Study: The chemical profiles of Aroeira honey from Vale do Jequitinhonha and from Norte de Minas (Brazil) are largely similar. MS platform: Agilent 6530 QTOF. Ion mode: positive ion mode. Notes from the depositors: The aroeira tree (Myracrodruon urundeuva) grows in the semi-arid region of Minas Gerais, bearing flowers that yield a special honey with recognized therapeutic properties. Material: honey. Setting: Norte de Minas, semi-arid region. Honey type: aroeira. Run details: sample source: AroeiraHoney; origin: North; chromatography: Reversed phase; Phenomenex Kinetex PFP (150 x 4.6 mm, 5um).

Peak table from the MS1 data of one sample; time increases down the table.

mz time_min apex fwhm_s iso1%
280.150 11.02 1.5e3 7 -
247.127 11.03 2.9e3 6 -
188.067 11.03 1.6e3 6 -
327.133 11.03 1.5e3 5 -
167.104 11.03 1.4e3 14 -
271.146 11.03 1.2e3 4 -
355.170 11.03 4.7e3 5 30
189.124 11.03 1.7e3 6 -
265.102 11.03 1.2e3 8 -
268.061 11.03 1.1e3 14 -
144.041 11.04 3.1e3 11 -
109.063 11.04 2.0e3 7 -
147.112 11.04 1.2e3 7 -
167.032 11.04 1.1e3 29 -
149.055 11.05 2.0e3 5 -
131.082 11.05 1.3e3 6 -
227.115 11.06 3.0e3 4 -
281.133 11.06 2.2e3 9 -
185.067 11.06 1.8e3 4 -
408.153 11.06 1.8e3 4 -
516.208 11.06 1.6e3 4 -
127.035 11.06 1.6e3 25 -
347.165 11.06 1.5e3 9 -
275.113 11.06 1.4e3 5 -
145.045 11.06 1.2e3 6 -
274.172 11.06 1.1e3 5 -
209.107 11.07 2.8e3 4 -
324.136 11.07 1.5e3 5 -
376.127 11.07 1.4e3 4 -
323.138 11.08 4.5e3 5 30
245.088 11.08 4.0e3 4 -
365.106 11.08 3.3e3 3 -
118.912 11.08 1.9e3 4 -
201.120 11.08 1.6e3 5 -
268.064 11.08 1.2e3 8 -
482.260 11.08 1.2e3 5 -
102.126 11.08 1.8e3 8 -
307.109 11.08 1.3e3 7 -
239.084 11.08 1.2e3 5 -
348.119 11.09 2.4e3 3 -
170.993 11.09 1.4e3 34 -
366.115 11.09 1.3e3 4 -
136.109 11.09 1.2e3 11 -
228.061 11.10 3.6e3 5 -
241.942 11.10 2.3e3 142 -
249.103 11.10 1.5e3 5 -
167.029 11.10 1.4e3 5 -
387.093 11.11 3.4e3 4 -
203.078 11.11 2.7e3 6 -
129.098 11.11 2.0e3 26 -
327.140 11.11 1.7e3 7 -
263.126 11.11 1.4e3 3 -
375.187 11.11 1.2e3 5 -
365.108 11.12 3.9e3 4 -
345.150 11.12 3.6e3 7 -
391.124 11.12 2.4e3 4 -
118.915 11.12 2.2e3 4 -
351.128 11.12 2.0e3 5 31
348.114 11.12 1.6e3 5 -
407.122 11.12 1.2e3 5 -
315.153 11.13 1.8e3 22 -
201.078 11.13 1.7e3 7 -
309.127 11.13 1.6e3 8 -
285.127 11.14 2.6e3 4 -
407.128 11.14 1.4e3 6 -
175.082 11.14 1.2e3 5 -
217.048 11.14 1.6e3 3 -
148.037 11.14 1.6e3 5 -
420.200 11.14 1.5e3 9 -
150.124 11.14 1.2e3 11 -
251.122 11.14 1.1e3 8 -
344.146 11.15 3.3e3 9 -
267.111 11.15 1.9e3 4 -
120.041 11.15 1.5e3 5 -
186.115 11.15 1.5e3 7 -
155.102 11.15 1.4e3 6 -
325.112 11.15 1.3e3 16 -
280.151 11.15 1.2e3 3 -
401.175 11.16 2.3e3 5 -
201.074 11.16 1.7e3 6 -
268.060 11.16 1.7e3 4 -
201.118 11.16 1.4e3 13 -
444.241 11.16 1.1e3 3 -
541.250 11.16 1.1e3 7 -
340.175 11.17 3.6e3 4 41
657.366 11.17 3.1e3 4 -
162.052 11.17 1.8e3 6 -
271.148 11.17 1.3e3 5 -
114.089 11.17 1.2e3 16 -
281.065 11.17 1.1e3 6 -
151.108 11.18 4.4e3 5 -
449.197 11.18 4.1e3 4 32
169.119 11.18 2.0e3 5 -
287.143 11.18 1.9e3 23 -
415.128 11.18 1.9e3 5 -
229.137 11.18 1.8e3 6 -
141.955 11.18 1.3e3 27 -
553.281 11.19 4.8e3 4 33
123.113 11.19 3.2e3 6 -
331.171 11.19 2.6e3 5 -
329.161 11.19 2.4e3 9 -
415.122 11.19 1.8e3 5 -
160.073 11.19 1.7e3 14 -
348.160 11.19 1.6e3 5 -
133.096 11.19 1.5e3 4 -
348.087 11.19 1.2e3 4 -
153.085 11.19 1.1e3 10 -
321.124 11.19 2.6e3 10 -
248.088 11.19 2.4e3 5 -
311.142 11.19 1.5e3 6 -
111.086 11.19 1.4e3 20 -
217.044 11.19 1.4e3 4 -
251.087 11.20 2.5e3 5 -
516.212 11.20 2.1e3 3 -
347.162 11.20 2.0e3 10 -
445.173 11.20 1.4e3 6 -
308.085 11.20 1.3e3 28 -
105.031 11.20 1.3e3 19 -
309.124 11.20 1.2e3 9 -
122.120 11.20 1.1e3 3 -
165.088 11.21 2.5e3 6 -
133.099 11.21 2.3e3 6 -
109.062 11.21 1.9e3 6 -
401.170 11.21 1.6e3 2 -
459.160 11.21 1.6e3 5 -
269.132 11.21 1.2e3 5 -
209.112 11.21 1.2e3 14 -
133.047 11.21 1.1e3 4 -
483.174 11.22 3.9e3 5 29
182.185 11.22 1.8e3 5 -
317.114 11.22 1.3e3 5 -
239.086 11.22 1.2e3 7 -
312.117 11.22 1.1e3 3 -
160.987 11.23 4.2e3 5 -
393.295 11.23 1.8e3 29 -
943.991 11.23 1.4e3 7 -
111.007 11.23 1.2e3 8 -
153.089 11.23 1.2e3 6 -
476.178 11.23 1.1e3 13 -
371.164 11.24 3.9e3 7 -
329.166 11.24 1.8e3 8 -
489.160 11.24 1.5e3 6 -
159.080 11.24 1.3e3 27 -
110.068 11.24 1.3e3 12 -
299.136 11.24 3.6e3 5 22
381.141 11.24 2.0e3 24 -
213.133 11.24 1.6e3 3 -
350.099 11.24 1.6e3 12 -
237.104 11.24 1.3e3 3 -
134.890 11.24 1.1e3 43 -
289.120 11.24 1.1e3 6 -
113.960 11.25 2.1e3 16 -
135.040 11.26 3.1e3 11 -
231.145 11.26 2.0e3 5 -
118.062 11.27 4.5e3 5 -
335.098 11.27 3.5e3 53 -
229.140 11.27 1.2e3 8 -
126.961 11.27 1.1e3 11 -
116.046 11.27 1.1e3 5 -
199.999 11.28 2.2e3 3 -
109.067 11.28 1.7e3 8 -
150.123 11.28 1.4e3 15 -
403.189 11.28 1.4e3 13 -
331.107 11.28 1.3e3 9 -
274.165 11.28 1.2e3 7 -
303.172 11.28 1.1e3 9 -
145.046 11.28 1.1e3 6 -
239.124 11.29 2.5e3 6 -
244.938 11.29 1.6e3 69 -
198.123 11.29 1.6e3 14 -
369.060 11.29 1.5e3 12 -
273.091 11.29 1.3e3 3 -
124.987 11.29 1.2e3 13 -
123.077 11.29 1.2e3 9 -
268.062 11.29 1.2e3 11 -
239.119 11.30 2.1e3 12 -
245.076 11.30 2.1e3 5 -
211.061 11.30 1.6e3 9 -
348.082 11.30 1.6e3 7 -
111.087 11.30 1.1e3 7 -
109.097 11.30 4.7e3 5 -
195.095 11.30 1.4e3 6 -
253.100 11.31 1.6e3 9 -
446.168 11.32 4.2e3 5 30
267.113 11.32 3.0e3 9 21
118.915 11.32 2.2e3 7 -
241.942 11.32 1.9e3 9 -
373.179 11.32 1.7e3 5 -
201.116 11.32 1.6e3 18 -
273.096 11.32 1.6e3 12 -
346.149 11.32 1.4e3 5 -
442.173 11.32 1.3e3 4 -
277.067 11.32 1.2e3 4 -
271.112 11.32 1.1e3 5 -
123.095 11.33 3.0e3 49 -
254.076 11.33 2.8e3 4 -
211.127 11.33 2.0e3 5 -
141.088 11.33 1.2e3 6 -
200.103 11.33 1.2e3 6 -
217.103 11.33 1.1e3 5 -
271.148 11.34 2.2e3 7 -
121.025 11.34 2.1e3 39 -
300.079 11.34 1.6e3 4 -
317.155 11.34 1.2e3 4 -
186.086 11.34 1.1e3 10 -
227.126 11.35 1.3e3 4 -
136.109 11.35 1.1e3 7 -
153.125 11.35 2.3e3 7 -
149.052 11.35 2.0e3 5 -
343.141 11.35 1.5e3 6 -
364.228 11.35 1.4e3 4 -
417.140 11.35 1.3e3 5 -
144.079 11.35 1.2e3 4 -
201.119 11.35 1.1e3 5 -
349.096 11.36 4.3e3 56 -
362.188 11.36 3.5e3 4 42
344.139 11.36 1.3e3 3 -
289.127 11.36 1.2e3 9 -
133.061 11.36 1.1e3 4 -
441.801 11.37 1.7e3 7 -
701.388 11.37 1.7e3 5 -
417.202 11.37 1.5e3 9 -
311.145 11.37 1.4e3 4 -
489.157 11.38 1.7e3 4 -
144.075 11.38 1.7e3 10 -
167.102 11.38 1.1e3 7 -
147.075 11.38 1.1e3 5 -
420.198 11.39 2.5e3 3 -
265.096 11.39 1.5e3 5 -
139.107 11.39 1.4e3 17 -
106.037 11.39 1.3e3 3 -
137.056 11.39 1.3e3 16 -
223.126 11.39 1.2e3 13 -
221.060 11.40 2.6e3 3 -
393.185 11.40 2.5e3 4 -
107.043 11.40 2.3e3 6 -
180.991 11.40 1.8e3 4 -
489.164 11.40 1.6e3 4 -
250.069 11.40 1.4e3 5 -
409.086 11.40 1.3e3 18 -
225.011 11.41 4.4e3 5 -
302.989 11.41 4.3e3 5 -
367.061 11.41 4.1e3 11 -
351.092 11.41 3.7e3 43 -
389.113 11.41 3.7e3 4 32
265.032 11.41 3.6e3 6 -
264.049 11.41 3.4e3 4 -
385.075 11.41 3.1e3 5 -
190.995 11.41 2.7e3 4 -
332.134 11.41 2.3e3 10 -
249.067 11.41 2.0e3 5 -
455.030 11.41 2.0e3 4 -
194.989 11.41 2.0e3 5 -
287.011 11.41 1.6e3 5 -
451.015 11.41 1.6e3 5 -
399.073 11.41 1.5e3 5 -
523.159 11.41 1.5e3 3 -
522.164 11.41 1.5e3 3 -
209.110 11.41 1.4e3 7 -
464.101 11.41 1.4e3 3 -
226.012 11.41 1.4e3 5 -
147.977 11.41 1.4e3 4 -
218.025 11.41 1.4e3 4 -
353.081 11.41 1.3e3 7 -
409.154 11.41 1.3e3 5 -
543.137 11.41 1.3e3 2 -
321.086 11.41 1.2e3 5 -
223.060 11.41 1.2e3 5 -
313.165 11.41 1.2e3 6 -
344.031 11.41 1.2e3 2 -
428.099 11.41 1.1e3 24 -
220.020 11.41 5.1e3 5 22
559.112 11.41 5.1e3 3 -
439.051 11.41 4.8e3 3 43
210.963 11.41 3.8e3 5 -
177.987 11.41 3.7e3 5 -
255.111 11.41 3.6e3 4 -
108.051 11.41 3.2e3 6 -
560.114 11.41 3.2e3 3 -
186.038 11.41 3.0e3 3 -
423.073 11.41 2.9e3 3 40
375.067 11.41 2.8e3 4 -
521.161 11.41 2.6e3 4 -
597.306 11.41 2.6e3 5 37
575.157 11.41 2.5e3 3 -
398.113 11.41 2.2e3 4 -
135.112 11.41 2.1e3 13 -
271.084 11.41 2.0e3 5 -
123.069 11.41 1.8e3 6 -
369.094 11.41 1.8e3 7 -
576.161 11.41 1.8e3 3 -
223.021 11.41 1.8e3 5 -
455.100 11.41 1.7e3 3 -
347.165 11.41 1.6e3 10 -
433.105 11.41 1.5e3 4 -
584.158 11.41 1.4e3 3 -
305.148 11.41 1.3e3 8 -
425.162 11.41 1.3e3 6 -
320.111 11.41 1.3e3 5 -
132.989 11.41 1.3e3 5 -
140.979 11.41 1.3e3 5 -
307.052 11.41 1.3e3 4 -
330.165 11.41 1.1e3 4 -
384.186 11.41 1.1e3 8 -
297.122 11.41 1.1e3 7 -
193.011 11.42 5.1e3 5 -
248.072 11.42 4.2e3 5 -
178.993 11.42 3.5e3 5 -
163.001 11.42 3.1e3 4 -
575.086 11.42 2.6e3 4 40
160.985 11.42 2.6e3 5 -
315.149 11.42 2.3e3 7 -
262.969 11.42 2.2e3 7 -
337.089 11.42 1.9e3 4 -
408.150 11.42 1.7e3 5 -
161.021 11.42 1.7e3 4 -
237.071 11.42 1.6e3 3 -
295.107 11.42 1.5e3 5 -
233.063 11.42 1.3e3 5 -
202.959 11.42 1.3e3 3 -
195.997 11.42 1.1e3 3 -
331.100 11.43 4.4e3 4 -
254.108 11.43 2.8e3 4 -
483.165 11.43 2.3e3 5 -
136.070 11.43 2.3e3 4 -
369.057 11.43 2.1e3 9 -
252.056 11.43 1.9e3 5 -
273.000 11.43 1.9e3 4 -
581.104 11.43 1.9e3 4 -
432.152 11.43 1.6e3 4 -
348.120 11.43 1.5e3 20 -
127.974 11.43 1.4e3 4 -
127.032 11.43 1.4e3 11 -
194.115 11.43 1.3e3 5 -
281.087 11.43 1.3e3 4 -
399.107 11.43 1.2e3 4 -
277.093 11.43 1.2e3 5 -
287.142 11.43 1.2e3 4 -
503.175 11.43 1.2e3 4 -
403.187 11.43 1.1e3 6 -
393.149 11.44 3.4e3 8 -
363.107 11.44 2.4e3 9 -
247.080 11.44 1.8e3 6 -
202.004 11.44 1.7e3 3 -
377.174 11.44 1.7e3 6 -
240.987 11.44 1.5e3 6 -
193.044 11.44 1.5e3 10 -
462.148 11.44 1.3e3 2 -
235.090 11.45 3.9e3 5 -
493.220 11.45 3.6e3 5 -
165.048 11.45 2.1e3 4 -
263.081 11.45 1.9e3 4 -
109.060 11.45 1.8e3 19 -
350.094 11.45 1.6e3 7 -
339.222 11.45 1.4e3 9 -
496.202 11.45 1.3e3 7 -
317.116 11.45 1.2e3 5 -
267.109 11.46 2.4e3 4 -
365.102 11.46 2.1e3 12 -
281.035 11.46 1.1e3 9 -
174.084 11.46 2.5e3 7 -
401.154 11.46 2.0e3 5 -
247.123 11.46 1.9e3 11 -
203.998 11.46 1.9e3 3 -
214.028 11.46 1.8e3 5 -
186.143 11.47 1.5e3 7 -
249.101 11.47 1.2e3 7 -
337.112 11.47 1.2e3 7 -
305.089 11.47 1.1e3 3 -
160.070 11.47 1.1e3 7 -
325.264 11.48 1.2e3 5 -
116.044 11.48 1.1e3 5 -
195.092 11.48 1.1e3 5 -
144.037 11.49 4.6e3 5 -
230.006 11.49 4.0e3 5 -
211.124 11.49 1.5e3 6 -
374.143 11.49 1.5e3 8 -
145.043 11.49 1.4e3 5 -
119.097 11.49 1.1e3 3 -
395.196 11.50 1.7e3 6 -
317.185 11.50 1.2e3 9 -
446.791 11.50 1.1e3 7 -
155.100 11.51 1.2e3 7 -
150.120 11.51 1.2e3 4 -
141.953 11.51 1.2e3 15 -
102.121 11.51 2.9e3 21 -
407.191 11.51 2.2e3 5 -
288.189 11.51 2.1e3 10 -
348.117 11.51 1.8e3 10 -
109.071 11.51 1.4e3 10 -
136.106 11.51 1.3e3 15 -
134.886 11.51 1.2e3 6 -
215.119 11.51 1.2e3 5 -
283.138 11.52 4.5e3 5 -
270.081 11.52 3.4e3 5 -
163.068 11.52 2.1e3 10 -
149.087 11.52 1.7e3 10 -
512.243 11.52 1.5e3 4 -
310.100 11.52 1.3e3 4 -
104.102 11.52 1.2e3 19 -
